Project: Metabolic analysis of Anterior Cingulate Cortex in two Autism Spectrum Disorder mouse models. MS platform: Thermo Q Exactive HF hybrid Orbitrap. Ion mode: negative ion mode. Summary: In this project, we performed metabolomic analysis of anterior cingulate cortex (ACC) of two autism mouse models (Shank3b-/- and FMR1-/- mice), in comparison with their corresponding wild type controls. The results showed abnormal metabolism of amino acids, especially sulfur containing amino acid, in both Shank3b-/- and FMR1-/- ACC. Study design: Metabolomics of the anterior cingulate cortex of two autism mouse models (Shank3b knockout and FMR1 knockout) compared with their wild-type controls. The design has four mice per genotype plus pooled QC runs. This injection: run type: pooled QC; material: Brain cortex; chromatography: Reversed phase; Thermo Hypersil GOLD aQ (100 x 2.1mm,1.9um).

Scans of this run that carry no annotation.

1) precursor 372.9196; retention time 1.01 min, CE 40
59.0139; 1.00 | 71.0538; 0.16 | 193.9636; 0.15 | 194.9621; 0.18 | 235.9738; 0.17 | 236.9739; 0.27

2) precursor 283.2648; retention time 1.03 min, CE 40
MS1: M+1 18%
283.1862; 0.01 | 283.2647; 1.00 | 283.3220; 0.01 | 283.3383; 0.01

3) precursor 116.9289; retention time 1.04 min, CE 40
99.9261; 0.33 | 100.9262; 0.02 | 116.9288; 1.00

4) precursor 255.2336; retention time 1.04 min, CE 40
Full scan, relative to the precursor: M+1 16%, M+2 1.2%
255.1683; 0.01 | 255.2336; 1.00 | 255.3176; 0.01

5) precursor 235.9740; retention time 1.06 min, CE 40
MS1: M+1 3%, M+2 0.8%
59.0140; 1.00 | 191.9845; 0.08 | 235.9740; 0.05

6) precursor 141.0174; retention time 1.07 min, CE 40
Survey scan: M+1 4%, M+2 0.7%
59.0140; 1.00 | 60.0176; 0.11 | 98.0942; 0.10 | 101.1341; 0.10

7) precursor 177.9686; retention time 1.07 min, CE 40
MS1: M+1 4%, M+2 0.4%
59.0140; 1.00 | 90.9237; 0.04

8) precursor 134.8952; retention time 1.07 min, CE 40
65.0611; 0.01 | 99.9259; 0.05 | 134.8950; 1.00

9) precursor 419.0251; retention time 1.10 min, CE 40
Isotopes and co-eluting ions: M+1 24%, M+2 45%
54.9403; 0.48 | 98.0370; 0.47 | 229.8808; 0.49 | 302.2868; 1.00 | 364.6712; 0.54

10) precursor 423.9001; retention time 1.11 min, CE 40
117.0213; 0.73 | 138.0290; 0.86 | 142.8192; 0.71 | 319.9748; 0.88 | 323.3306; 1.00

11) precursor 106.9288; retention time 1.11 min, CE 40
89.9260; 1.00 | 90.9237; 0.12

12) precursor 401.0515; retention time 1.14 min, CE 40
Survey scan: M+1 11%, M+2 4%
78.9593; 0.10 | 96.9603; 1.00

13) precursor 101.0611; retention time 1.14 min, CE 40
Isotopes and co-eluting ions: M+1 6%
57.0347; 0.05 | 101.0611; 1.00

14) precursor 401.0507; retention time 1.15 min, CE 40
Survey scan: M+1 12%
78.9593; 0.15 | 96.9603; 1.00 | 248.9246; 0.03 | 266.9354; 0.05 | 302.2831; 0.03 | 310.9245; 0.03

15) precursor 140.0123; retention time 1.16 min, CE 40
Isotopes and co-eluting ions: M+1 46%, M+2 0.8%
59.0140; 0.05 | 78.9592; 1.00

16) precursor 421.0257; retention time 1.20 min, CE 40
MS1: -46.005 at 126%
78.9592; 0.84 | 79.9575; 0.07 | 96.9699; 0.21 | 124.0076; 1.00 | 154.0129; 0.08 | 168.0277; 0.12 | 273.9722; 0.10 | 287.9876; 0.07 | 303.9580; 0.06 | 402.9595; 0.10

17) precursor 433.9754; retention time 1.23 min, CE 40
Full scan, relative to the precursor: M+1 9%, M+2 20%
78.9593; 0.04 | 79.9576; 0.06 | 124.0077; 1.00 | 271.0051; 0.21

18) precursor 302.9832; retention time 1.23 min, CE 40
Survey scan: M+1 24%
78.9592; 0.33 | 79.9574; 0.11 | 88.0405; 0.06 | 124.0077; 1.00 | 128.0362; 0.05 | 132.0307; 0.18 | 135.0302; 0.08 | 140.0120; 0.04 | 145.0622; 0.04 | 146.0461; 0.05

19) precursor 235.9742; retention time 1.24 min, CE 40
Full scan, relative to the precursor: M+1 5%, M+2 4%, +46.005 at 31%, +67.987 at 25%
59.0140; 0.89 | 79.9575; 0.10 | 89.0248; 0.03 | 124.0077; 1.00 | 154.0126; 0.12 | 168.0288; 0.03 | 191.9844; 0.06 | 235.9748; 0.04

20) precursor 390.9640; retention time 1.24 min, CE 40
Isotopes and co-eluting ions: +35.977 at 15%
78.9591; 0.08 | 79.9573; 0.06 | 100.0404; 0.03 | 124.0077; 1.00 | 154.0130; 0.04 | 168.0282; 0.12 | 184.0022; 0.05 | 227.9447; 0.04 | 243.9657; 0.05 | 271.0050; 0.11

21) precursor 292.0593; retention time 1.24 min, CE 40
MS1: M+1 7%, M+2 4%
79.9576; 0.09 | 124.0077; 1.00 | 145.0623; 0.08 | 292.0587; 0.04

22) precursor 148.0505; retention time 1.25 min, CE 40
50.1062; 0.11 | 55.7266; 0.09 | 62.1032; 0.10 | 66.9930; 0.10 | 80.5819; 0.11 | 82.3169; 0.11 | 89.0247; 1.00 | 90.0279; 0.22

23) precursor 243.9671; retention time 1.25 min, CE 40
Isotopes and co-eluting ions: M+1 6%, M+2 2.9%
78.9592; 0.07 | 79.9576; 0.11 | 88.0406; 0.05 | 96.9697; 0.04 | 99.9261; 0.17 | 124.0077; 1.00 | 132.0306; 0.14 | 168.0283; 0.08 | 169.9863; 0.03

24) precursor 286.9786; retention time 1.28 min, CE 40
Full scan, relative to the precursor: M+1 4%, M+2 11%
78.9593; 0.04 | 79.9576; 0.11 | 124.0077; 1.00

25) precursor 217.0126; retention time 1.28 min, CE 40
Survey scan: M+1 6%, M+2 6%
89.0246; 1.00

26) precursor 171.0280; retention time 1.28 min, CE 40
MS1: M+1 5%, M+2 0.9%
89.0247; 1.00

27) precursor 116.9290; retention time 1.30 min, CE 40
73.0297; 0.01 | 99.9261; 0.32 | 100.9262; 0.01 | 116.9288; 1.00

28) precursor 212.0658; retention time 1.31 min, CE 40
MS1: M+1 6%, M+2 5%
88.0406; 1.00 | 130.0625; 0.24

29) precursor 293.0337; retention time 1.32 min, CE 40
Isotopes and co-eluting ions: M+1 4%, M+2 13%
78.9593; 0.04 | 79.9576; 0.10 | 88.0406; 0.15 | 124.0077; 1.00 | 130.0626; 0.05

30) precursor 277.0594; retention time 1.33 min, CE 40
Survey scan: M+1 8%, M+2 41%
79.9576; 0.09 | 88.0405; 0.07 | 124.0077; 1.00

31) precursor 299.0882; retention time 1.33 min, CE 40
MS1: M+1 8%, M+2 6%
88.0406; 1.00 | 130.0625; 0.37

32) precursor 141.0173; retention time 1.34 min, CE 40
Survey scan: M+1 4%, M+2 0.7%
59.0140; 1.00

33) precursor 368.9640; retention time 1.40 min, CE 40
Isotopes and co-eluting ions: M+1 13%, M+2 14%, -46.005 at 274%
59.0141; 0.81 | 78.9594; 1.00 | 86.0830; 0.26 | 90.0942; 0.28 | 146.9684; 0.25 | 150.0305; 0.23 | 156.1502; 0.24 | 202.9548; 0.33 | 234.9753; 0.27 | 241.0354; 0.26

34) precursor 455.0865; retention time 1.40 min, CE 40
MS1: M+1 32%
59.0141; 0.98 | 112.9878; 1.00 | 231.0324; 0.94 | 408.9556; 0.76

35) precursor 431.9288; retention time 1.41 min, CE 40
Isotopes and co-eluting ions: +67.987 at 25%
59.0140; 1.00 | 101.1362; 0.05 | 148.1885; 0.04 | 156.9913; 0.08 | 191.9850; 0.07 | 219.1322; 0.04 | 235.9739; 0.72 | 338.3360; 0.05

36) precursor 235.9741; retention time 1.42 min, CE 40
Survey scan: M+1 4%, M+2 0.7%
59.0140; 1.00 | 191.9844; 0.08 | 235.9739; 0.05

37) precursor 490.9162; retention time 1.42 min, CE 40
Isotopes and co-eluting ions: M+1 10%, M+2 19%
59.0140; 1.00 | 59.9207; 0.16 | 76.9532; 0.13 | 141.0170; 0.33 | 156.9909; 0.36 | 207.8412; 0.14 | 302.3021; 0.33 | 339.4217; 0.16 | 347.6626; 0.17

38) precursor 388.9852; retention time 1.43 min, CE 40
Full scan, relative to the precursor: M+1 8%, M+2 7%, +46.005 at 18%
59.0140; 1.00 | 127.0011; 0.81 | 141.0171; 0.60 | 270.2419; 0.23 | 315.0912; 0.19

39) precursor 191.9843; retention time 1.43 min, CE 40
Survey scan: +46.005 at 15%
59.0140; 1.00 | 107.9269; 0.08

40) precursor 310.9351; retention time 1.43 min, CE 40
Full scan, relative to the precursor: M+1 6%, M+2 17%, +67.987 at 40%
59.0139; 1.00 | 78.9589; 0.28 | 88.0210; 0.14 | 101.1326; 0.16

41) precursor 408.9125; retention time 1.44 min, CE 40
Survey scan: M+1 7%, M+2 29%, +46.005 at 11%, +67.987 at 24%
50.9493; 0.21 | 56.8937; 0.24 | 56.9726; 0.21 | 59.0140; 1.00 | 78.9593; 0.46 | 129.9000; 0.24 | 140.8320; 0.23 | 156.9910; 0.62 | 302.2881; 0.41

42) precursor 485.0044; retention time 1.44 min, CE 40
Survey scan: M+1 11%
59.0139; 1.00 | 141.0173; 0.71 | 143.8291; 0.21 | 308.9581; 0.23

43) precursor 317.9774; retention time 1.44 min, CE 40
59.0140; 1.00 | 141.0172; 0.06 | 191.9850; 0.08 | 208.9517; 0.04 | 235.9740; 0.58

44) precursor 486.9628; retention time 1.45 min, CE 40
59.0141; 1.00 | 118.0408; 0.38 | 127.0014; 0.68 | 129.8944; 0.40 | 141.0171; 0.74

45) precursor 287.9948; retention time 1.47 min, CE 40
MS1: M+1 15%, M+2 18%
53.2106; 0.13 | 59.0140; 1.00 | 101.2909; 0.14 | 114.1726; 0.13

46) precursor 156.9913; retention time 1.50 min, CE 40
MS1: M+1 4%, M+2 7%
59.0140; 1.00

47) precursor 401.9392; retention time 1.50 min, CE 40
59.0140; 1.00 | 141.0173; 0.20 | 177.9681; 0.58 | 235.9730; 0.37 | 245.1160; 0.23 | 302.2882; 0.45

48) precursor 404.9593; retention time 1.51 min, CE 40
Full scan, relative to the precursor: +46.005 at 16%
59.0140; 1.00 | 99.0460; 0.45 | 127.0017; 0.67 | 141.0169; 0.64

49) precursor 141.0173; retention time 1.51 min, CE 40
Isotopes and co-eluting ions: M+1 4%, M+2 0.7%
59.0140; 1.00

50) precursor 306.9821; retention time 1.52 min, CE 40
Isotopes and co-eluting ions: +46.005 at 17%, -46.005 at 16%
57.6667; 0.56 | 59.0141; 0.98 | 85.1453; 0.55 | 114.1730; 0.65 | 122.3099; 0.55 | 127.0018; 1.00 | 151.4828; 0.67 | 172.5806; 0.71 | 194.4075; 0.64 | 301.3610; 0.69

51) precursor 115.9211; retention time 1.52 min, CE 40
99.9261; 0.44 | 115.9210; 1.00

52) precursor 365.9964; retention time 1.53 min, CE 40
51.0493; 0.65 | 54.6666; 0.78 | 68.5214; 0.72 | 75.4158; 0.71 | 184.4967; 0.75 | 254.2689; 0.91 | 283.2620; 1.00

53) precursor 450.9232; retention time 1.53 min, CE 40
59.0139; 1.00 | 104.9208; 0.32 | 112.9883; 0.74 | 145.0147; 0.49 | 156.9906; 0.42 | 161.0666; 0.29 | 166.9303; 0.30 | 180.7801; 0.30 | 225.1594; 0.36 | 302.2985; 0.65

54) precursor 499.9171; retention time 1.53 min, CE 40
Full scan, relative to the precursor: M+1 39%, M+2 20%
59.0139; 1.00 | 92.9167; 0.33 | 103.9622; 0.34 | 141.0172; 0.37 | 235.9745; 0.59

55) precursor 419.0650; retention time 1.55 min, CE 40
59.0140; 0.71 | 77.0707; 0.20 | 112.9884; 0.62 | 141.0172; 0.57 | 145.0148; 0.67 | 302.2755; 0.18 | 302.3077; 0.24 | 359.0443; 0.30 | 419.0645; 1.00

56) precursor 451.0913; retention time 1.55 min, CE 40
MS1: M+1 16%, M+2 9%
59.0142; 0.35 | 145.0148; 0.45 | 198.8383; 0.14 | 225.0705; 0.16 | 270.9989; 0.16 | 451.0893; 1.00

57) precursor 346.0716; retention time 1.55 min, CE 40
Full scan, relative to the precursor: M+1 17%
72.2038; 0.30 | 73.1357; 0.34 | 78.9593; 1.00 | 95.2488; 0.33 | 96.7408; 0.32 | 154.2796; 0.39 | 242.7793; 0.42 | 302.2924; 0.73

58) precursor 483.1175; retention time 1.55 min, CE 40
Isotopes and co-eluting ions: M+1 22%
59.0141; 0.95 | 145.0148; 1.00 | 428.1553; 0.52 | 483.1147; 0.71

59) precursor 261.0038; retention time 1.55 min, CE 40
56.6187; 0.17 | 59.0138; 0.23 | 63.6848; 0.19 | 78.7800; 0.23 | 87.2354; 0.18 | 111.0203; 1.00 | 113.6899; 0.19 | 133.4817; 0.19 | 135.5757; 0.18 | 205.9326; 0.20

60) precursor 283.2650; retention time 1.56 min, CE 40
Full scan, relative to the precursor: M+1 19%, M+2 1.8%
151.0263; 0.01 | 283.2648; 1.00

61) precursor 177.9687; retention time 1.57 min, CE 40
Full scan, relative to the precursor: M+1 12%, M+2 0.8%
59.0140; 1.00 | 90.9238; 0.04 | 91.9316; 0.04 | 151.9532; 0.03

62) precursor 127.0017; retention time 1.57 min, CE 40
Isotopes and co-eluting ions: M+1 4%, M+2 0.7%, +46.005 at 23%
58.4596; 0.13 | 59.0140; 1.00 | 65.7772; 0.16 | 81.6728; 0.14

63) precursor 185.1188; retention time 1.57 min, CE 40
96.9606; 0.24 | 185.1188; 1.00

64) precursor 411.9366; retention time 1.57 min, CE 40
59.0140; 1.00 | 76.0094; 0.19 | 234.9747; 0.22 | 235.9749; 0.68

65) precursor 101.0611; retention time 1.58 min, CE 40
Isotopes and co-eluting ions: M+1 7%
52.0484; 0.03 | 101.0611; 1.00

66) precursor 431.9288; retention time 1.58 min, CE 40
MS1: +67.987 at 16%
54.1492; 0.14 | 59.0140; 1.00 | 97.4620; 0.13 | 99.4027; 0.11 | 144.6439; 0.12 | 192.4845; 0.14 | 235.9735; 0.82 | 395.9973; 0.16

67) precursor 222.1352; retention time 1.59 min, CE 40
59.0140; 1.00 | 90.9240; 0.07 | 91.9213; 0.04 | 92.9295; 0.03 | 133.9788; 0.03 | 141.0170; 0.03 | 151.9523; 0.06 | 176.9500; 0.07 | 177.9683; 0.50

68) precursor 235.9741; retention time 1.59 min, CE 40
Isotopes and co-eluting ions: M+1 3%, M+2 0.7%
59.0140; 1.00 | 191.9845; 0.08 | 235.9741; 0.05

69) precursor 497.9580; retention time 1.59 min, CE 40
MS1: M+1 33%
59.0140; 1.00 | 89.9669; 0.32 | 141.0182; 0.33 | 170.9061; 0.46 | 235.9734; 0.88 | 277.7480; 0.36 | 288.3157; 0.30 | 392.2137; 0.35

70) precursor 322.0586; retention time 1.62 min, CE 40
55.8835; 0.28 | 59.0140; 0.59 | 75.4809; 0.30 | 114.1776; 0.33 | 120.7562; 0.31 | 141.5200; 0.32 | 156.1105; 0.31 | 162.4774; 0.32 | 182.5595; 0.30 | 262.0374; 1.00

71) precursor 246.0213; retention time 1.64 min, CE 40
59.0141; 0.46 | 99.9259; 0.52 | 148.0440; 1.00 | 158.9393; 0.53 | 203.9733; 0.44

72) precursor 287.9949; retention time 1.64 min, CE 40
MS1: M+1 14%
59.0140; 1.00 | 84.0855; 0.09 | 90.0667; 0.12 | 111.0201; 0.62

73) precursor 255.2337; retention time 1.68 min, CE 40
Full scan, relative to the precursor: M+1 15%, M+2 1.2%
131.0830; 0.01 | 255.2336; 1.00

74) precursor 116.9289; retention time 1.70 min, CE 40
99.9261; 0.35 | 100.9262; 0.03 | 116.9288; 1.00

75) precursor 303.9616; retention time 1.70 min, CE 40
59.0137; 1.00 | 67.2685; 0.53 | 74.4305; 0.72 | 78.3674; 0.60 | 136.0173; 0.74 | 177.9677; 0.79 | 202.5897; 0.66

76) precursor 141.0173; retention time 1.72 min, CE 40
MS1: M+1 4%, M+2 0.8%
52.7362; 0.04 | 52.8285; 0.03 | 59.0140; 1.00 | 70.8102; 0.04 | 74.7458; 0.03

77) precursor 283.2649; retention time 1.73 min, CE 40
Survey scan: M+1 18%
151.0267; 0.01 | 283.2648; 1.00

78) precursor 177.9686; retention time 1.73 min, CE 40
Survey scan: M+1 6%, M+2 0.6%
59.0140; 1.00 | 90.9239; 0.04

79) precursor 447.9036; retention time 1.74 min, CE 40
92.5516; 0.84 | 95.4864; 0.84 | 145.7391; 1.00

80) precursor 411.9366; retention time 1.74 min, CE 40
59.0141; 1.00 | 139.9644; 0.13 | 151.8698; 0.12 | 189.0753; 0.14 | 234.9760; 0.23 | 235.9746; 0.48 | 262.7151; 0.12 | 302.3045; 0.20 | 310.0272; 0.12

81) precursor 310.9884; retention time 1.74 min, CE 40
53.0374; 0.53 | 59.0138; 0.66 | 282.9926; 1.00

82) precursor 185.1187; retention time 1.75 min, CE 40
50.3107; 0.17 | 53.6686; 0.18 | 57.8190; 0.16 | 64.5668; 0.17 | 75.7798; 0.17 | 185.1190; 1.00

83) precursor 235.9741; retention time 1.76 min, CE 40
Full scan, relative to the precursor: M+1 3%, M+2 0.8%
59.0140; 1.00 | 191.9844; 0.08 | 235.9740; 0.05

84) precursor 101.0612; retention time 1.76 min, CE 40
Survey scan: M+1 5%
57.0349; 0.04 | 101.0611; 1.00

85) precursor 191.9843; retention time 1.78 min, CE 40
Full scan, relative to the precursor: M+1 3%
59.0140; 1.00 | 107.9264; 0.07

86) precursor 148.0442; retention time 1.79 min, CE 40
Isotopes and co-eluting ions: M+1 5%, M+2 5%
62.7970; 1.00

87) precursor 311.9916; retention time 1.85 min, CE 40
135.0321; 1.00 | 145.0052; 0.42 | 153.0404; 0.38 | 232.7519; 0.36 | 251.9695; 0.50

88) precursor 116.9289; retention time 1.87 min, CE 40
99.9260; 0.33 | 100.9262; 0.02 | 116.9288; 1.00

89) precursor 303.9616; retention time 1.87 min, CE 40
53.9270; 0.59 | 73.8893; 0.61 | 129.8976; 0.80 | 134.0237; 1.00 | 177.0558; 0.72

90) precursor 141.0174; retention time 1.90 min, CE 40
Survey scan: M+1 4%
59.0140; 1.00 | 62.0889; 0.09 | 113.9261; 0.11

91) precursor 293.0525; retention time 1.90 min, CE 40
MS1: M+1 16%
60.3487; 0.09 | 72.6651; 0.08 | 92.0257; 0.20 | 135.0320; 1.00 | 142.4420; 0.09

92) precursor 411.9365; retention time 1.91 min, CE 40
59.0140; 1.00 | 73.0234; 0.13 | 196.9515; 0.14 | 235.9733; 0.44 | 302.2867; 0.17

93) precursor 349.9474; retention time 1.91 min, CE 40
73.6182; 0.75 | 73.7841; 0.85 | 76.0488; 0.75 | 123.0390; 0.76 | 256.6894; 1.00

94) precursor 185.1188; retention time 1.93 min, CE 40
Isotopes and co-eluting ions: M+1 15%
55.9686; 0.21 | 185.1189; 1.00

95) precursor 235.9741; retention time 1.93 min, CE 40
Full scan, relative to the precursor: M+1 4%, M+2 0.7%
59.0140; 1.00 | 191.9844; 0.08 | 235.9753; 0.05

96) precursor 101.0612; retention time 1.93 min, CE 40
57.0346; 0.05 | 101.0610; 1.00

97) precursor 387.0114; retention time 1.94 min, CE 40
50.4013; 0.57 | 97.4650; 0.52 | 108.1435; 0.55 | 112.9281; 0.69 | 197.6899; 0.60 | 290.4977; 0.59 | 302.2867; 1.00

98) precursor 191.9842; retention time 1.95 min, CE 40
59.0140; 1.00 | 107.9266; 0.05

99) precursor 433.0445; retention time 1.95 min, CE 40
69.5105; 0.46 | 99.7565; 0.55 | 133.8188; 0.63 | 135.0315; 0.69 | 193.7399; 0.56 | 196.2575; 0.59 | 373.0236; 1.00 | 391.8847; 0.50

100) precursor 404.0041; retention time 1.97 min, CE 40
93.0004; 0.99 | 172.9365; 0.99 | 207.9825; 0.93 | 257.2409; 1.00 | 350.1420; 0.89

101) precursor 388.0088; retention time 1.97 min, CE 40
52.4845; 0.87 | 58.7476; 0.84 | 60.1722; 0.91 | 94.9278; 0.87 | 151.7530; 0.93 | 163.3555; 0.92 | 231.0668; 1.00

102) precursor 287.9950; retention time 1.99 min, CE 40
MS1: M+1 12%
51.6415; 0.09 | 57.1373; 0.09 | 59.0140; 1.00 | 62.5398; 0.10 | 69.3135; 0.09 | 83.4042; 0.10 | 87.6868; 0.10 | 88.6100; 0.10 | 106.4369; 0.11 | 114.1597; 0.09

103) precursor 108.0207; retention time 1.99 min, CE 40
50.3521; 0.15 | 84.7837; 0.14 | 85.4447; 0.15 | 90.9235; 0.36 | 108.0205; 1.00

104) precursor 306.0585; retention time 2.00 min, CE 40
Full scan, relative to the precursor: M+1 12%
58.6760; 0.58 | 100.5358; 0.62 | 191.5692; 0.66 | 302.2774; 1.00

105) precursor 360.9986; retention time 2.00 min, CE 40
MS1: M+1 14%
114.8612; 0.94 | 183.1956; 0.80 | 257.9771; 1.00 | 276.2452; 0.95 | 281.0044; 0.93

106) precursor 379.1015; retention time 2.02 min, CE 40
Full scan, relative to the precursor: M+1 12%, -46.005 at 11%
51.8104; 0.73 | 57.6175; 0.91 | 58.1724; 0.93 | 62.7431; 0.80 | 69.2096; 0.79 | 99.7119; 0.78 | 116.7202; 1.00 | 126.6730; 0.79 | 180.3790; 0.92 | 345.3456; 0.89

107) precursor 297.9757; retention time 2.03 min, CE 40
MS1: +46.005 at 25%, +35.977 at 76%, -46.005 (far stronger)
51.0142; 0.82 | 65.9517; 0.79 | 153.9583; 1.00

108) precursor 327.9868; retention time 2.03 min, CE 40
92.0254; 0.04 | 108.0207; 0.15 | 151.0265; 1.00 | 218.9608; 0.03 | 234.9551; 0.09 | 240.9430; 0.03 | 267.9670; 0.04 | 284.9815; 0.05 | 327.9878; 0.28

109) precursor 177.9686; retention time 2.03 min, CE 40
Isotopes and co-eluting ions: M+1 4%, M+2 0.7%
59.0140; 1.00 | 90.9238; 0.04

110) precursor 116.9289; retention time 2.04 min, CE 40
99.9260; 0.34 | 100.9262; 0.02 | 116.9288; 1.00

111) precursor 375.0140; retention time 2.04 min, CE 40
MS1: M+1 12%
59.0141; 0.73 | 91.0230; 0.61 | 114.0132; 0.62 | 149.1172; 0.59 | 158.0123; 0.67 | 245.2410; 0.64 | 302.3004; 1.00

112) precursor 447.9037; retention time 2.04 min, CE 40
51.6244; 0.74 | 66.4180; 0.85 | 114.1658; 1.00 | 126.7845; 0.74 | 241.6110; 0.86 | 355.5030; 0.87

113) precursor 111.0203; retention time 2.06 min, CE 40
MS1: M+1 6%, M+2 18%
57.2995; 0.15 | 111.0200; 1.00

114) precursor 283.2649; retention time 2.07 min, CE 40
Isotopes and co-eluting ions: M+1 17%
70.8153; 0.01 | 283.2648; 1.00

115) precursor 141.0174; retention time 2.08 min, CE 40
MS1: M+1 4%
59.0139; 1.00 | 87.0990; 0.12

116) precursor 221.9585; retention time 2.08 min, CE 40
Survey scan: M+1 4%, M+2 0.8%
59.0140; 1.00 | 82.9363; 0.04 | 90.9235; 0.10 | 177.9684; 0.53

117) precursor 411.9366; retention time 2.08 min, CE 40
59.0139; 1.00 | 79.9964; 0.13 | 88.0389; 0.16 | 189.0276; 0.14 | 235.9750; 0.58 | 253.8099; 0.16 | 302.2852; 0.21 | 334.3925; 0.16

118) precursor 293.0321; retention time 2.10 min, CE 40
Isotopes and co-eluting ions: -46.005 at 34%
91.9319; 0.69 | 189.0204; 0.90 | 227.9610; 0.45 | 265.0366; 1.00 | 275.8165; 0.45
